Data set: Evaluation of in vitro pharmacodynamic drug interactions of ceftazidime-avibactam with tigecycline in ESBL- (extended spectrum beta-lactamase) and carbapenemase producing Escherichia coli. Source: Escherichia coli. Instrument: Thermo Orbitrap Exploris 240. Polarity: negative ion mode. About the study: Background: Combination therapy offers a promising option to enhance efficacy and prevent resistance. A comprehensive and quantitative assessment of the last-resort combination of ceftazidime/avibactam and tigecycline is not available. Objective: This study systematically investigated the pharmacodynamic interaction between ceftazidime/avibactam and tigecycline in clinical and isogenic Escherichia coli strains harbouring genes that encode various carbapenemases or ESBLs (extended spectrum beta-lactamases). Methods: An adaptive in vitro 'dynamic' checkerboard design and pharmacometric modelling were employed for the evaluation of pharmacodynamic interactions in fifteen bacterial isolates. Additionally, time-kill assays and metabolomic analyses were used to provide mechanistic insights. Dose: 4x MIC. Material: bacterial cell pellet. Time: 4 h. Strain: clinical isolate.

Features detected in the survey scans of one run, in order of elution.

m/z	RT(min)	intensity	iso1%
232.9249	3.41	1.2e5	-
162.0424	3.43	7.9e4	-
61.0181	3.44	1.9e6	-
151.0263	3.44	9.5e4	-
203.9397	3.44	8.3e4	-
194.9740	3.44	7.0e4	-
275.1040	3.44	8.9e4	-
155.0020	3.47	5.1e5	-
136.8634	3.47	1.3e5	-
107.0365	3.49	1.7e5	-
145.0522	3.49	1.4e5	-
171.8319	3.52	1.3e5	-
65.0146	3.53	6.4e5	-
109.0409	3.53	3.9e5	-
107.0365	3.53	2.5e5	-
132.0569	3.53	2.3e5	-
145.0522	3.53	2.2e5	-
107.0446	3.53	1.9e5	-
130.0413	3.53	1.4e5	-
157.0523	3.53	1.4e5	-
131.0365	3.53	1.3e5	-
133.0522	3.53	1.3e5	-
118.0413	3.53	1.3e5	-
159.0680	3.53	1.1e5	-
163.0628	3.53	1.0e5	-
105.0460	3.53	9.2e4	-
148.0519	3.53	8.6e4	-
121.0521	3.53	8.5e4	-
147.0680	3.53	7.9e4	-
134.0362	3.53	7.7e4	-
61.0181	3.54	2.0e6	-
171.8321	3.55	9.4e4	-
73.0296	3.57	1.1e6	-
136.8634	3.57	1.2e5	-
325.1660	3.57	6.8e4	27
152.0297	3.64	4.2e5	-
170.0921	3.64	3.9e5	-
255.2332	3.65	1.6e6	-
136.8634	3.65	1.1e5	-
61.0182	3.67	2.1e6	-
151.0223	3.69	9.4e4	-
151.0515	3.72	8.6e4	-
73.0296	3.73	1.2e6	-
250.9516	3.74	2.2e5	-
242.1230	3.74	1.6e5	8
179.0352	3.74	1.5e5	13
158.9393	3.74	1.0e5	-
326.0453	3.74	8.3e4	-
151.0003	3.74	7.5e4	-
61.0182	3.75	2.0e6	-
152.0234	3.75	2.0e5	-
152.0297	3.76	8.2e5	8
304.1153	3.76	1.6e5	15
151.0226	3.76	1.0e5	-
169.0621	3.76	6.9e4	-
241.1196	3.77	1.4e6	-
108.0205	3.78	2.4e5	-
248.9248	3.78	1.1e5	-
170.0921	3.79	7.1e5	-
124.0518	3.79	2.6e5	-
130.0413	3.79	1.9e5	-
123.0566	3.79	1.2e5	-
136.0518	3.79	1.1e5	-
105.0460	3.79	1.1e5	-
147.0680	3.79	1.1e5	-
65.9986	3.79	1.0e5	-
97.0409	3.79	9.3e4	-
134.0726	3.79	9.3e4	-
150.0675	3.79	7.6e4	-
96.0568	3.79	7.6e4	-
61.0182	3.80	2.1e6	-
325.0419	3.80	7.4e5	-
341.0160	3.80	2.6e5	-
250.9227	3.80	7.0e4	-
364.9819	3.80	6.9e4	-
83.0252	3.81	1.2e6	-
65.0146	3.81	1.0e6	-
109.0409	3.81	5.7e5	5
107.0365	3.81	4.4e5	-
145.0522	3.81	4.2e5	-
91.0303	3.81	3.8e5	-
132.0569	3.81	3.2e5	-
236.0040	3.81	2.8e5	8
171.0679	3.81	2.5e5	-
157.0522	3.81	2.5e5	-
92.0255	3.81	2.4e5	-
120.0569	3.81	2.1e5	-
159.0679	3.81	2.0e5	-
131.0365	3.81	1.9e5	-
133.0522	3.81	1.8e5	-
186.0788	3.81	1.6e5	-
163.0628	3.81	1.5e5	-
82.0299	3.81	1.4e5	-
121.0521	3.81	1.3e5	-
148.0519	3.81	1.2e5	-
122.0362	3.81	1.2e5	-
110.0361	3.81	1.1e5	-
198.0788	3.81	1.1e5	-
144.0570	3.81	1.0e5	-
134.0362	3.81	9.8e4	-
